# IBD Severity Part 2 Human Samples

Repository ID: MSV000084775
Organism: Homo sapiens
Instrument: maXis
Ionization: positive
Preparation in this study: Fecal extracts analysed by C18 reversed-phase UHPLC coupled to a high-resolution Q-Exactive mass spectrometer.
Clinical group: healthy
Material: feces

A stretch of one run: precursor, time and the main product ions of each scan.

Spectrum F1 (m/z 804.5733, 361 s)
{"x": [413.266, 414.270, 415.282, 416.285, 433.293, 607.415, 607.914, 608.419, 608.919, 609.422], "rel_int": [84, 22, 100, 17, 15, 8, 6, 19, 13, 7]}

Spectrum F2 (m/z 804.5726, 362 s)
{"x": [357.277, 413.265, 414.270, 415.282, 416.285, 433.294, 608.421, 608.917, 609.421, 609.930], "rel_int": [3, 43, 11, 100, 16, 15, 11, 7, 6, 2]}

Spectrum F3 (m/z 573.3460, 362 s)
{"x": [148.072, 202.085, 269.162, 315.168, 316.170, 327.167, 328.170, 437.268, 448.257, 573.341], "rel_int": [12, 85, 9, 100, 26, 68, 13, 11, 9, 55]}

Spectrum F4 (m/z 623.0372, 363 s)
{"x": [393.972, 413.976, 415.974, 455.993, 475.999, 477.991, 540.005, 541.008, 558.015, 623.033], "rel_int": [13, 7, 6, 7, 13, 31, 88, 12, 31, 100]}

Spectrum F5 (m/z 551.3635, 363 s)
{"x": [134.093, 136.112, 180.102, 181.106, 259.181, 260.184, 413.234, 426.278, 437.265, 505.253], "rel_int": [4, 55, 100, 6, 28, 9, 4, 12, 6, 4]}

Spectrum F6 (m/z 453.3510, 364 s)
{"x": [175.123, 187.124, 212.130, 213.135, 226.145, 227.154, 355.237, 356.239, 415.288, 453.347], "rel_int": [4, 7, 11, 4, 5, 4, 13, 5, 8, 100]}

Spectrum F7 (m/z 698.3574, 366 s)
{"x": [154.932, 177.948, 195.959, 213.968, 531.281, 575.272, 576.272, 577.274, 593.282, 594.286], "rel_int": [21, 34, 43, 28, 23, 100, 38, 19, 50, 19]}

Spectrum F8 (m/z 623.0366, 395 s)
{"x": [393.970, 413.974, 415.971, 455.990, 475.997, 477.989, 540.007, 541.003, 558.016, 623.031], "rel_int": [16, 12, 17, 11, 18, 32, 76, 8, 19, 100]}

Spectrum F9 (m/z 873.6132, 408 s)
{"x": [415.256, 433.260, 451.272, 791.547, 792.553, 809.555, 810.561, 811.563, 827.566, 828.578], "rel_int": [34, 32, 63, 38, 30, 100, 44, 13, 43, 21]}

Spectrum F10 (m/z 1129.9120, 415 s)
{"x": [341.284, 359.294, 360.298, 361.301, 717.580, 735.592, 736.599, 753.604, 754.607], "rel_int": [8, 100, 26, 3, 2, 7, 3, 11, 6]}

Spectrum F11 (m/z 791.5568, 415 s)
{"x": [359.295, 415.252, 416.252, 433.262, 434.268, 451.273, 452.276, 453.281, 755.530, 791.550], "rel_int": [11, 28, 5, 45, 10, 100, 28, 4, 4, 77]}

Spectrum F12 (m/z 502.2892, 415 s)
{"x": [397.242, 398.245, 415.252, 416.256, 433.262, 434.266, 451.273, 452.277, 453.279, 469.282], "rel_int": [30, 10, 61, 16, 75, 23, 100, 30, 5, 5]}

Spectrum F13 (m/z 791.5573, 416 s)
{"x": [359.294, 415.253, 416.253, 433.263, 434.268, 451.273, 452.275, 453.279, 755.531, 791.551], "rel_int": [9, 34, 7, 48, 10, 100, 27, 8, 5, 90]}

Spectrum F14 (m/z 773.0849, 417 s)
{"x": [359.295, 360.299, 399.287, 400.291, 401.297, 557.413, 736.557, 755.531, 756.537], "rel_int": [21, 5, 100, 21, 4, 3, 2, 6, 3]}

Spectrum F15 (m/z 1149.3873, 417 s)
{"x": [399.287, 400.291, 772.575, 773.082, 773.579, 774.083, 775.585, 776.590, 777.599, 960.734], "rel_int": [100, 25, 39, 38, 26, 6, 75, 22, 7, 6]}

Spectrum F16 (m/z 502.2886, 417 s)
{"x": [397.242, 398.241, 415.252, 416.255, 433.263, 434.266, 451.273, 452.277, 469.287, 499.378], "rel_int": [32, 7, 70, 15, 77, 19, 100, 31, 7, 9]}

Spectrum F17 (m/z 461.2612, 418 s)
{"x": [397.240, 398.242, 415.252, 416.258, 417.254, 433.263, 434.271, 451.273, 452.277, 453.282], "rel_int": [44, 16, 80, 24, 8, 94, 24, 100, 30, 14]}

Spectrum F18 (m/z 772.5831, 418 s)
{"x": [357.283, 359.292, 360.296, 399.287, 400.292, 401.295, 736.554, 755.515, 756.530, 770.466], "rel_int": [3, 20, 5, 100, 25, 3, 4, 4, 4, 3]}

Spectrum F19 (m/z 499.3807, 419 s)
{"x": [397.243, 398.246, 415.254, 416.257, 433.262, 434.270, 451.274, 452.277, 469.278, 499.376], "rel_int": [17, 8, 46, 10, 67, 15, 100, 17, 5, 17]}

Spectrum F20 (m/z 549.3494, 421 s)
{"x": [180.098, 257.165, 258.169, 415.253, 433.264, 451.274, 461.266, 479.224, 546.354, 547.376], "rel_int": [11, 100, 28, 7, 12, 9, 6, 4, 5, 6]}

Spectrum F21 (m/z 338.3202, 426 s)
{"x": [268.298, 269.303, 338.315], "rel_int": [100, 27, 29]}

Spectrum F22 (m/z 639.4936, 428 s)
{"x": [321.212, 339.220, 340.223, 341.221, 357.231, 358.234, 359.234, 375.241, 376.246, 639.485], "rel_int": [13, 71, 17, 4, 100, 21, 5, 55, 13, 33]}

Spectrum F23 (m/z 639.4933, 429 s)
{"x": [321.210, 339.220, 340.224, 341.225, 357.231, 358.234, 359.235, 375.242, 376.246, 639.487], "rel_int": [12, 77, 16, 3, 100, 18, 3, 48, 10, 22]}

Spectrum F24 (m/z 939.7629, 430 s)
{"x": [345.236, 357.232, 639.487, 640.492, 641.498], "rel_int": [8, 4, 100, 41, 12]}

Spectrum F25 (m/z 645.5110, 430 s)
{"x": [221.146, 321.204, 339.222, 343.223, 345.237, 346.246, 347.250, 357.233, 361.225, 642.479], "rel_int": [3, 4, 4, 5, 100, 12, 6, 8, 8, 5]}

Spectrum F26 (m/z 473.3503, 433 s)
{"x": [339.221, 358.235, 473.347], "rel_int": [11, 5, 100]}

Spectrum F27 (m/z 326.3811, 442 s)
{"x": [77.004, 85.030, 186.222, 187.222, 326.379], "rel_int": [4, 4, 41, 5, 100]}

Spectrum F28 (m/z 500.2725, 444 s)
{"x": [395.226, 396.230, 413.235, 414.239, 415.239, 417.219, 431.246, 432.250, 449.256, 450.261], "rel_int": [37, 11, 100, 33, 9, 6, 63, 27, 47, 16]}

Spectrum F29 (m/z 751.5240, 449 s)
{"x": [357.275, 390.834, 442.217, 472.377, 592.438, 751.516], "rel_int": [10, 5, 5, 4, 5, 100]}

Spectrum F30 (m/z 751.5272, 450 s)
{"x": [277.017, 592.431, 593.421, 751.518], "rel_int": [4, 11, 4, 100]}

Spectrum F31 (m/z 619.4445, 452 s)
{"x": [393.975, 413.979, 415.975, 455.988, 475.996, 477.989, 540.006, 541.002, 558.017, 619.439], "rel_int": [5, 8, 7, 5, 9, 12, 47, 4, 12, 100]}

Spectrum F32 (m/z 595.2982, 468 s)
{"x": [255.001, 435.251, 462.237, 463.254, 535.270, 536.273, 566.253, 580.267, 581.274, 595.291], "rel_int": [4, 3, 3, 7, 29, 18, 3, 4, 3, 100]}

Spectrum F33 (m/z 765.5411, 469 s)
{"x": [245.119, 321.216, 635.839, 765.534], "rel_int": [6, 6, 6, 100]}

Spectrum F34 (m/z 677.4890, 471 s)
{"x": [200.921, 677.484], "rel_int": [3, 100]}

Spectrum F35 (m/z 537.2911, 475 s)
{"x": [133.088, 145.084, 422.249, 435.249, 437.279, 438.269, 509.293, 510.294, 522.260, 537.286], "rel_int": [2, 5, 4, 2, 4, 6, 38, 9, 6, 100]}

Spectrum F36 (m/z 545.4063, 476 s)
{"x": [246.964, 545.402], "rel_int": [2, 100]}

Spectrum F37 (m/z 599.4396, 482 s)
{"x": [97.065, 319.196, 320.205, 325.214, 337.204, 338.211, 339.212, 355.218, 356.216], "rel_int": [2, 36, 7, 5, 100, 13, 5, 17, 4]}

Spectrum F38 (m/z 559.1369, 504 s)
{"x": [137.060, 301.212, 557.265, 559.130], "rel_int": [4, 7, 4, 100]}

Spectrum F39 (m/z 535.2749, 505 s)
{"x": [223.064, 281.049, 285.012, 299.066, 355.070, 435.254, 447.220, 507.280, 508.288, 535.272], "rel_int": [6, 6, 11, 11, 13, 12, 6, 13, 6, 100]}

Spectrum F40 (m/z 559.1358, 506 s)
{"x": [224.066, 227.048, 300.059, 301.062, 301.214, 356.069, 357.066, 358.069, 557.250, 559.131], "rel_int": [2, 2, 2, 2, 2, 3, 3, 2, 3, 100]}

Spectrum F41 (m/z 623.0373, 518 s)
{"x": [331.960, 393.973, 413.979, 455.985, 475.994, 477.988, 540.006, 541.006, 558.018, 623.034], "rel_int": [7, 15, 14, 12, 15, 30, 100, 12, 24, 80]}

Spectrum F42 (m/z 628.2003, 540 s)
{"x": [223.062, 281.051, 285.006, 299.065, 341.021, 355.070, 356.071, 357.066, 359.027, 371.094], "rel_int": [62, 17, 20, 27, 22, 100, 42, 40, 24, 19]}

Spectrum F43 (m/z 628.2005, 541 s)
{"x": [223.064, 224.064, 225.040, 281.050, 285.004, 299.064, 355.071, 356.067, 359.027, 371.100], "rel_int": [36, 21, 22, 17, 13, 21, 100, 29, 33, 13]}

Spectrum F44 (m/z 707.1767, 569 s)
{"x": [123.039, 355.068, 356.068, 360.781, 379.176, 506.682, 704.530, 707.172], "rel_int": [4, 4, 3, 3, 4, 3, 3, 100]}

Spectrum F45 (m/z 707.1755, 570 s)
{"x": [223.064, 299.060, 355.071, 356.066, 357.067, 358.069, 361.030, 373.097, 429.093, 707.169], "rel_int": [2, 2, 2, 2, 3, 1, 1, 2, 1, 100]}

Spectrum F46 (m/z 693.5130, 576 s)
{"x": [357.281, 397.265, 552.589, 633.144, 679.522, 691.491, 693.508], "rel_int": [5, 5, 5, 4, 5, 8, 100]}

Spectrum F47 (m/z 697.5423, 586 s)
{"x": [190.902, 322.859, 323.256, 360.329, 694.521, 697.539], "rel_int": [7, 3, 16, 3, 4, 100]}

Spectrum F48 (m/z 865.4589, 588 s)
{"x": [295.121, 316.849, 360.322, 697.538, 698.542, 699.544, 700.534], "rel_int": [3, 3, 3, 100, 48, 13, 3]}

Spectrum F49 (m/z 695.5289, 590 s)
{"x": [115.962, 190.901, 284.821, 321.239, 322.251, 323.256, 357.272, 692.484, 695.522], "rel_int": [2, 6, 2, 22, 5, 5, 2, 2, 100]}

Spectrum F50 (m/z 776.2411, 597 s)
{"x": [223.066, 297.079, 299.068, 355.071, 356.071, 357.064, 359.029, 371.101, 372.100, 429.089], "rel_int": [26, 19, 40, 100, 39, 18, 16, 48, 28, 42]}

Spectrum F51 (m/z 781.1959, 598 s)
{"x": [223.062, 281.052, 299.063, 355.071, 356.072, 357.069, 371.097, 372.102, 429.087, 781.188], "rel_int": [6, 3, 4, 9, 4, 6, 6, 5, 3, 100]}

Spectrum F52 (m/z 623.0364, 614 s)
{"x": [393.969, 413.975, 415.970, 455.992, 475.991, 477.992, 540.006, 541.010, 558.017, 623.032], "rel_int": [11, 9, 9, 9, 16, 15, 90, 8, 23, 100]}

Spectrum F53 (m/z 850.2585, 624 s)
{"x": [223.064, 299.061, 355.070, 356.070, 357.067, 371.101, 372.103, 373.099, 429.088, 445.123], "rel_int": [20, 22, 100, 33, 24, 79, 25, 20, 30, 27]}

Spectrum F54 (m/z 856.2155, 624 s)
{"x": [301.061, 355.072, 356.071, 357.070, 358.069, 371.100, 372.098, 373.097, 430.090, 856.206], "rel_int": [17, 39, 27, 27, 18, 30, 15, 19, 14, 100]}

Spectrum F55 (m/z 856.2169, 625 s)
{"x": [223.062, 299.065, 355.074, 356.067, 357.067, 358.070, 372.105, 430.092, 431.089, 856.206], "rel_int": [16, 15, 38, 32, 44, 17, 18, 14, 18, 100]}

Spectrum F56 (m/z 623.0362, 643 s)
{"x": [329.954, 331.955, 393.973, 415.973, 455.984, 475.998, 477.995, 540.007, 558.016, 623.030], "rel_int": [10, 11, 13, 13, 13, 22, 24, 100, 21, 100]}

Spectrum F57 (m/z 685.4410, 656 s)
{"x": [80.948, 132.989, 211.088, 226.955, 253.108, 294.179, 379.174, 683.427, 683.609, 685.435], "rel_int": [9, 8, 9, 7, 6, 6, 6, 5, 6, 100]}

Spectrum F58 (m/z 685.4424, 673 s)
{"x": [685.437], "rel_int": [100]}

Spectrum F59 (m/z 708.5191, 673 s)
{"x": [495.265, 496.269, 551.332, 552.331, 607.389, 608.401, 609.404, 663.455, 664.458, 665.464], "rel_int": [42, 14, 55, 28, 100, 44, 15, 67, 34, 14]}

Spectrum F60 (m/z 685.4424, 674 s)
{"x": [685.436], "rel_int": [100]}

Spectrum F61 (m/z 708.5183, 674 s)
{"x": [439.205, 495.261, 496.267, 551.329, 552.332, 607.392, 608.397, 609.403, 663.455, 664.455], "rel_int": [7, 46, 12, 82, 31, 100, 53, 14, 95, 38]}

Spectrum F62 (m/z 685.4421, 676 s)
{"x": [685.436], "rel_int": [100]}

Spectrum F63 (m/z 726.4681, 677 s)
{"x": [685.437, 686.438, 687.440], "rel_int": [100, 48, 12]}

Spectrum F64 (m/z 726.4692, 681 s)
{"x": [226.950, 685.436, 686.439, 687.444], "rel_int": [4, 100, 43, 11]}

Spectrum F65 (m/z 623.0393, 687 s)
{"x": [158.965, 216.921, 226.949, 251.124, 365.193, 475.986, 477.998, 540.009, 541.022, 623.037], "rel_int": [43, 37, 66, 30, 33, 46, 37, 100, 34, 96]}

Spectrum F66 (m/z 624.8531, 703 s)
{"x": [135.003, 158.962, 216.925, 226.950, 282.979, 284.955, 420.886, 622.028, 623.032, 623.303], "rel_int": [2, 4, 5, 10, 3, 5, 2, 100, 20, 2]}

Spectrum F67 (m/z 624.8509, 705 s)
{"x": [158.963, 191.071, 216.924, 226.951, 255.090, 335.191, 354.979, 622.027, 623.032, 623.271], "rel_int": [8, 5, 5, 17, 5, 5, 5, 100, 20, 5]}

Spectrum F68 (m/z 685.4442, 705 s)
{"x": [158.965, 226.951, 266.981, 267.125, 311.146, 329.151, 333.170, 359.037, 683.628, 685.440], "rel_int": [3, 5, 3, 4, 3, 3, 2, 2, 3, 100]}

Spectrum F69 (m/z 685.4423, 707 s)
{"x": [158.966, 169.058, 226.949, 243.041, 311.151, 683.436, 685.439], "rel_int": [5, 2, 3, 3, 4, 4, 100]}

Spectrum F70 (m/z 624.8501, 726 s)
{"x": [90.976, 158.962, 200.953, 216.922, 226.950, 477.993, 540.006, 558.016, 622.029, 623.035], "rel_int": [7, 5, 4, 7, 11, 5, 11, 4, 100, 21]}

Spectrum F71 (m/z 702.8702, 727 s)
{"x": [90.974, 158.964, 200.946, 226.951, 227.956, 294.938, 362.928, 430.914], "rel_int": [4, 12, 2, 100, 2, 6, 22, 12]}

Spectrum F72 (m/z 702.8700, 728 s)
{"x": [90.976, 158.964, 226.951, 227.955, 294.938, 362.926, 430.913, 498.902], "rel_int": [5, 17, 100, 4, 6, 21, 13, 2]}
